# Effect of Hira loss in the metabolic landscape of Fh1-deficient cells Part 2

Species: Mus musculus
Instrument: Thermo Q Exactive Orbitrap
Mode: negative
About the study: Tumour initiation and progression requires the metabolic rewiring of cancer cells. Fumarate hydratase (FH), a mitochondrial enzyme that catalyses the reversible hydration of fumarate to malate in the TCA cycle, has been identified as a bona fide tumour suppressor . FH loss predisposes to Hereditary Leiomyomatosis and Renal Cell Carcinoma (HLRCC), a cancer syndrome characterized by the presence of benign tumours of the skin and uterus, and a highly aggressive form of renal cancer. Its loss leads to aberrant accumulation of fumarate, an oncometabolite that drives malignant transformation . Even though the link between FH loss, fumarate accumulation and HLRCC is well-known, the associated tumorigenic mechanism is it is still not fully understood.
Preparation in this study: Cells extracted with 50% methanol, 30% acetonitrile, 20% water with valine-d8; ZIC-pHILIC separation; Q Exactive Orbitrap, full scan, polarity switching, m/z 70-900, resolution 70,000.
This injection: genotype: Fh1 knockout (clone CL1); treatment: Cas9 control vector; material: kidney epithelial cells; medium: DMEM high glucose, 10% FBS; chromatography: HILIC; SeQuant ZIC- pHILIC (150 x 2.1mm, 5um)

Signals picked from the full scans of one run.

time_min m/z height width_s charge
17.54 73.030 5.0e5 9 -
17.54 206.047 1.2e5 121 -
17.56 94.993 5.2e5 5 -
17.58 158.944 3.2e5 114 -
17.58 300.885 8.6e4 87 -
17.60 94.981 8.5e5 34 -
17.60 224.916 4.0e5 38 -
17.60 118.051 2.3e5 36 -
17.60 246.930 9.9e4 14 -
17.60 200.958 9.7e4 38 -
17.60 312.012 8.1e4 32 -
17.62 101.024 3.8e5 18 -
17.62 264.909 3.0e5 10 -
17.62 370.873 2.8e5 6 -
17.62 330.881 2.5e5 6 -
17.62 146.966 2.0e5 5 -
17.62 120.972 1.1e5 78 -
17.62 266.929 1.1e5 20 -
17.62 304.901 9.6e4 6 -
17.62 328.880 7.4e4 10 -
17.62 306.922 7.3e4 9 -
17.64 80.012 4.8e5 4 -
17.64 94.993 4.6e5 9 -
17.64 436.845 2.7e5 6 -
17.64 376.866 1.8e5 9 -
17.64 564.791 1.1e5 11 -
17.64 449.844 8.8e4 8 -
17.64 542.809 8.7e4 6 -
17.66 73.030 5.5e5 12 -
17.66 396.862 1.5e5 5 -
17.66 588.794 1.2e5 5 -
17.66 482.830 9.1e4 5 -
17.69 122.025 1.3e5 316 -
17.69 142.051 8.6e4 11 -
17.69 101.981 7.3e4 8 -
17.71 89.025 9.4e5 19 -
17.71 102.056 3.0e5 36 -
17.71 114.020 2.1e5 51 -
17.73 87.009 3.9e5 19 -
17.77 162.981 3.3e5 9 -
17.77 228.967 3.0e5 5 -
17.77 100.996 2.6e5 5 -
17.77 85.986 2.5e5 9 -
17.77 162.941 2.5e5 5 -
17.77 122.972 2.1e5 5 -
17.77 228.838 1.1e5 4 -
17.79 122.962 3.0e5 9 -
17.79 169.968 2.1e5 6 -
17.81 313.918 7.6e5 16 -
17.81 294.890 6.0e5 16 -
17.81 246.898 4.6e5 9 -
17.81 274.926 3.7e5 9 -
17.81 162.950 3.6e5 19 -
17.81 705.798 3.4e5 14 -
17.81 185.976 3.2e5 18 -
17.81 458.829 2.6e5 18 -
17.83 560.818 8.0e5 12 -
17.83 84.991 7.9e5 21 -
17.83 431.869 7.8e5 14 -
17.83 485.854 7.6e5 15 -
17.83 833.746 7.5e5 9 -
17.83 355.902 7.4e5 15 -
17.83 168.962 6.9e5 21 -
17.83 462.869 6.7e5 18 -
17.83 228.958 5.8e5 20 -
17.83 128.981 4.7e5 9 -
17.83 230.948 3.3e5 9 -
17.83 803.746 2.8e5 10 -
17.83 151.958 1.6e5 20 -
17.85 228.923 9.5e5 19 -
17.85 162.954 8.9e5 20 -
17.85 686.277 8.6e5 11 2
17.85 621.815 7.4e5 9 -
17.85 180.926 6.9e5 11 -
17.85 188.932 5.9e5 11 -
17.85 191.950 5.6e5 19 -
17.85 716.789 5.5e5 9 -
17.85 187.955 5.2e5 13 -
17.85 253.927 4.7e5 11 -
17.85 724.775 3.4e5 10 -
17.85 100.220 3.3e5 14 -
17.85 82.973 1.9e5 25 -
17.85 109.986 1.7e5 9 -
17.85 390.380 1.5e5 14 -
17.87 568.834 9.5e5 16 -
17.87 522.865 9.3e5 13 -
17.87 388.888 8.8e5 11 -
17.87 864.718 7.8e5 12 -
17.87 588.836 7.6e5 12 -
17.87 537.833 6.8e5 14 -
17.87 845.226 6.7e5 5 -
17.87 792.243 6.5e5 7 2
17.87 303.909 6.4e5 14 -
17.87 789.405 6.3e5 12 -
17.87 186.972 5.6e5 20 -
17.87 555.826 5.3e5 15 -
17.87 383.890 5.0e5 14 -
17.87 352.863 4.8e5 14 -
17.87 811.764 4.6e5 9 -
17.87 293.920 4.3e5 14 -
17.87 708.273 3.8e5 6 -
17.87 231.943 1.8e5 12 -
17.87 480.853 1.5e5 18 -
17.87 399.884 1.5e5 15 -
17.87 91.996 1.3e5 21 -
17.87 91.640 1.2e5 18 -
17.89 754.083 9.0e5 8 -
17.89 772.245 8.3e5 11 2
17.89 633.295 7.4e5 15 2
17.89 860.050 6.7e5 8 -
17.89 84.009 6.5e5 142 -
17.89 100.002 6.4e5 15 -
17.89 727.781 6.2e5 9 -
17.89 855.727 6.1e5 10 -
17.89 495.842 6.0e5 8 -
17.89 683.440 5.9e5 11 -
17.89 769.772 5.5e5 12 -
17.89 211.953 5.3e5 10 -
17.89 574.820 4.9e5 11 -
17.89 142.996 4.9e5 10 -
17.89 454.352 4.7e5 14 -
17.89 878.211 4.6e5 9 2
17.89 286.891 4.5e5 19 -
17.89 567.831 4.5e5 11 -
17.89 873.379 4.3e5 14 -
17.89 486.855 4.1e5 8 -
17.89 205.966 3.3e5 7 -
17.89 602.309 3.3e5 11 -
17.89 227.948 1.9e5 15 -
17.89 690.276 1.8e5 9 -
17.89 83.726 1.7e5 18 -
17.89 271.938 1.7e5 6 -
17.89 557.842 1.2e5 11 -
17.91 897.705 9.7e5 13 -
17.91 866.718 9.1e5 11 -
17.91 838.058 8.2e5 14 -
17.91 739.260 7.8e5 10 2
17.91 663.807 7.3e5 8 -
17.91 780.763 7.2e5 10 -
17.91 767.414 7.0e5 9 -
17.91 580.313 6.5e5 12 2
17.91 800.770 6.1e5 5 -
17.91 165.973 5.7e5 10 -
17.91 82.974 5.2e5 20 -
17.91 732.093 4.7e5 9 -
17.91 315.402 4.2e5 10 -
17.91 747.790 4.0e5 9 -
17.91 199.956 4.0e5 8 -
17.91 363.887 4.0e5 18 -
17.91 183.984 3.8e5 13 -
17.91 694.805 3.6e5 10 -
17.91 244.963 3.3e5 15 -
17.91 898.206 3.3e5 9 -
17.91 359.892 3.2e5 9 -
17.91 73.728 1.9e5 18 -
17.91 473.860 1.7e5 15 -
17.91 290.933 1.7e5 11 -
17.93 228.942 9.2e5 20 -
17.93 825.229 7.2e5 6 -
17.93 270.929 6.1e5 16 -
17.93 674.798 5.9e5 15 -
17.93 655.290 5.2e5 10 2
17.93 845.727 4.2e5 9 -
17.93 392.856 3.1e5 13 -
17.93 334.870 2.7e5 13 -
17.93 710.274 1.8e5 9 -
17.93 760.096 1.7e5 19 -
17.93 163.994 1.3e5 15 -
17.93 205.974 1.2e5 11 -
17.96 269.928 8.9e5 18 -
17.96 100.989 4.7e5 22 -
17.96 895.370 4.6e5 5 -
17.96 822.755 4.3e5 10 -
17.96 527.330 4.2e5 6 -
17.96 354.926 3.9e5 10 -
17.96 402.372 2.9e5 15 -
17.96 315.903 2.9e5 14 -
17.96 321.915 2.1e5 20 -
17.96 91.639 1.7e5 15 -
17.98 188.930 9.0e5 16 -
17.98 185.971 7.2e5 21 -
17.98 168.973 5.1e5 21 -
17.98 257.922 4.6e5 20 -
17.98 166.950 4.0e5 21 -
17.98 138.999 3.9e5 18 -
17.98 162.969 3.9e5 21 -
17.98 314.919 3.7e5 16 -
17.98 172.964 1.2e5 11 -
18.00 746.746 2.8e5 6 -
18.02 180.961 6.5e5 6 -
18.02 640.780 5.5e5 5 -
18.02 673.766 4.9e5 6 -
18.02 726.748 4.2e5 5 -
18.02 162.938 2.4e5 22 -
18.02 832.713 2.3e5 5 -
18.02 852.717 2.1e5 11 -
18.02 228.895 2.1e5 10 -
18.02 100.996 1.8e5 13 -
18.04 567.802 7.1e5 6 -
18.04 620.784 6.3e5 5 -
18.04 693.761 3.1e5 5 -
18.04 779.730 2.4e5 5 -
18.06 394.861 9.1e5 8 -
18.06 409.357 5.1e5 5 2
18.06 668.764 5.1e5 6 -
18.06 302.891 4.2e5 13 -
18.06 606.789 3.7e5 6 -
18.06 630.770 2.3e5 5 -
18.08 644.745 9.5e5 6 -
18.08 578.774 8.7e5 6 -
18.08 383.857 8.0e5 5 -
18.08 359.871 6.7e5 6 -
18.08 293.899 6.7e5 8 -
18.08 284.899 6.0e5 8 -
18.08 328.889 5.8e5 8 -
18.08 750.710 5.3e5 5 -
18.08 326.909 4.1e5 8 -
18.08 253.906 3.3e5 8 -
18.08 392.881 3.1e5 5 -
18.08 378.866 2.7e5 6 -
18.08 312.894 2.3e5 6 -
18.08 498.845 1.5e5 6 -
18.10 424.830 9.1e5 5 -
18.10 222.924 7.7e5 10 -
18.10 372.878 7.3e5 8 -
18.10 660.719 6.9e5 6 -
18.10 371.847 6.3e5 5 -
18.10 286.917 5.4e5 8 -
18.10 187.934 4.0e5 10 -
18.10 272.901 3.9e5 6 -
18.10 872.649 3.7e5 5 -
18.10 766.684 3.6e5 5 -
18.10 540.779 3.0e5 5 -
18.10 474.807 2.9e5 9 -
18.10 375.845 2.5e5 8 -
18.10 246.930 9.0e4 8 -
18.12 410.834 8.1e5 8 -
18.12 266.914 6.3e5 10 -
18.12 594.747 5.0e5 6 -
18.12 344.863 3.8e5 8 -
18.12 556.752 3.4e5 5 -
18.12 166.936 3.4e5 11 -
18.12 472.834 3.3e5 6 -
18.12 206.929 3.3e5 9 -
18.12 676.694 3.3e5 5 -
18.12 440.803 3.2e5 6 -
18.12 610.722 3.2e5 5 -
18.12 638.737 3.0e5 5 -
18.12 220.945 2.8e5 10 -
18.12 309.873 2.6e5 6 -
18.12 490.782 2.5e5 6 -
18.12 798.632 2.4e5 5 -
18.12 328.868 1.5e5 5 -
18.12 612.719 1.4e5 6 -
18.15 129.092 9.7e5 20 -
18.15 548.747 9.6e5 8 -
18.15 570.729 9.2e5 8 -
18.15 504.757 7.1e5 8 -
18.15 180.952 4.6e5 13 -
18.15 488.809 4.5e5 8 -
18.15 572.727 3.0e5 6 -
18.15 550.745 3.0e5 8 -
18.15 269.880 2.9e5 9 -
18.15 654.712 2.5e5 5 -
18.15 510.790 2.5e5 6 -
18.15 506.755 2.4e5 6 -
18.15 534.771 2.4e5 5 -
18.15 632.729 2.0e5 5 -
18.15 814.607 1.9e5 5 -
18.15 116.955 1.8e5 6 -
18.15 93.019 1.8e5 4 -
18.15 626.695 1.8e5 6 -
18.15 390.851 1.7e5 8 -
18.15 522.729 1.3e5 10 -
18.15 300.872 1.2e5 5 -
18.15 346.822 1.1e5 10 -
18.15 792.623 1.0e5 6 -
18.15 184.947 9.4e4 6 -
18.17 161.957 7.3e5 13 -
18.17 586.703 5.4e5 9 -
18.17 238.898 5.0e5 10 -
18.17 244.932 4.0e5 13 -
18.17 444.780 3.7e5 8 -
18.17 602.677 3.5e5 10 -
18.17 670.686 3.3e5 5 -
18.17 406.824 3.3e5 9 -
18.17 692.667 3.1e5 6 -
18.17 526.765 2.9e5 9 -
18.17 566.719 2.7e5 8 -
18.17 284.886 2.5e5 9 -
18.17 196.906 2.3e5 10 -
18.17 198.963 2.2e5 10 -
18.17 134.047 2.1e5 340 -
18.17 708.641 2.1e5 6 -
18.17 428.806 2.0e5 9 -
18.17 648.703 2.0e5 6 -
18.17 588.701 1.9e5 6 -
18.17 183.965 1.8e5 14 -
18.17 114.980 1.8e5 14 -
18.17 506.781 1.7e5 9 -
18.17 325.847 1.5e5 8 -
18.17 588.764 1.5e5 6 -
18.17 456.777 1.4e5 6 -
18.17 280.850 1.3e5 8 -
18.17 610.747 1.1e5 8 -
18.17 203.908 1.1e5 10 -
18.17 528.763 1.0e5 8 -
18.17 402.847 1.0e5 6 -
18.17 344.841 8.9e4 9 -
18.19 442.782 9.5e5 9 -
18.19 141.974 8.7e5 14 -
18.19 322.842 7.8e5 10 -
18.19 138.020 7.5e5 67 -
18.19 564.721 6.7e5 9 -
18.19 119.002 6.5e5 9 -
18.19 458.756 5.8e5 8 -
18.19 177.931 5.3e5 10 -
18.19 520.756 4.9e5 8 -
18.19 504.783 4.7e5 9 -
18.19 580.695 4.1e5 9 -
18.19 482.736 3.7e5 10 -
18.19 422.798 3.6e5 10 -
18.19 294.826 3.2e5 9 -
18.19 520.731 3.0e5 9 -
18.19 285.854 2.7e5 9 -
18.19 360.837 2.7e5 9 -
18.19 460.755 2.3e5 8 -
18.19 604.675 2.0e5 5 -
18.19 626.721 1.9e5 8 -
18.19 182.910 1.9e5 6 -
18.19 242.895 1.8e5 10 -
18.19 604.739 1.8e5 9 -
18.19 664.677 1.7e5 9 -
18.19 222.903 1.7e5 9 -
18.19 218.914 1.6e5 11 -
18.19 123.981 1.6e5 6 -
18.19 558.712 1.5e5 8 -
18.19 642.695 1.5e5 6 -
18.19 210.882 1.4e5 9 -
18.19 172.926 1.4e5 9 -
18.19 141.980 1.2e5 9 -
18.19 650.702 1.0e5 5 -
18.19 384.843 9.6e4 8 -
18.19 182.940 9.3e4 13 -
18.19 680.651 9.1e4 8 -
18.19 642.669 8.6e4 4 -
18.19 724.614 8.3e4 5 -
18.19 179.930 8.2e4 8 -
18.19 824.571 7.5e4 13 -
18.21 260.906 9.3e5 11 -
18.21 414.766 6.6e5 8 -
18.21 97.984 5.4e5 13 -
18.21 436.774 5.1e5 9 -
18.21 254.872 5.0e5 9 -
18.21 374.774 5.0e5 9 -
18.21 496.712 4.3e5 9 -
18.21 398.818 3.1e5 9 -
18.21 300.860 2.9e5 9 -
18.21 542.739 2.8e5 9 -
18.21 196.926 2.5e5 10 -
18.21 416.764 2.4e5 8 -
18.21 100.965 2.3e5 18 -
18.21 376.772 2.2e5 6 -
18.21 438.772 2.1e5 8 -
18.21 262.904 2.0e5 9 -
18.21 618.651 1.9e5 5 -
18.21 240.858 1.9e5 9 -
18.21 536.704 1.7e5 6 -
18.21 318.865 1.5e5 9 -
18.21 224.884 1.5e5 11 -
18.21 400.816 1.5e5 5 -
18.21 376.811 1.4e5 8 -
18.21 304.850 1.4e5 8 -
18.21 620.713 1.3e5 8 -
18.21 220.896 1.2e5 9 -
18.21 474.730 1.2e5 9 -
18.21 702.633 1.1e5 8 -
18.21 362.796 1.0e5 6 -
18.21 407.793 1.0e5 5 -
18.21 166.051 9.9e4 187 -
18.21 560.711 8.9e4 6 -
18.21 98.949 8.8e4 8 -
18.21 620.649 7.3e4 6 -
18.23 102.064 4.3e5 66 -
18.23 156.913 4.0e5 11 -
18.23 74.968 3.9e5 14 -
18.23 498.710 2.1e5 6 -
18.23 116.963 1.7e5 13 -
18.23 158.970 1.6e5 14 -
18.23 144.955 1.3e5 16 -
18.23 137.996 1.1e5 8 -
18.23 596.668 1.1e5 6 -
18.23 142.051 1.0e5 105 -
18.23 430.740 1.0e5 6 -
18.23 256.870 9.3e4 8 -
18.23 536.730 9.1e4 8 -
18.23 223.889 8.6e4 9 -
18.23 606.737 8.5e4 5 -
18.23 544.737 8.4e4 8 -
18.23 658.669 7.8e4 6 -
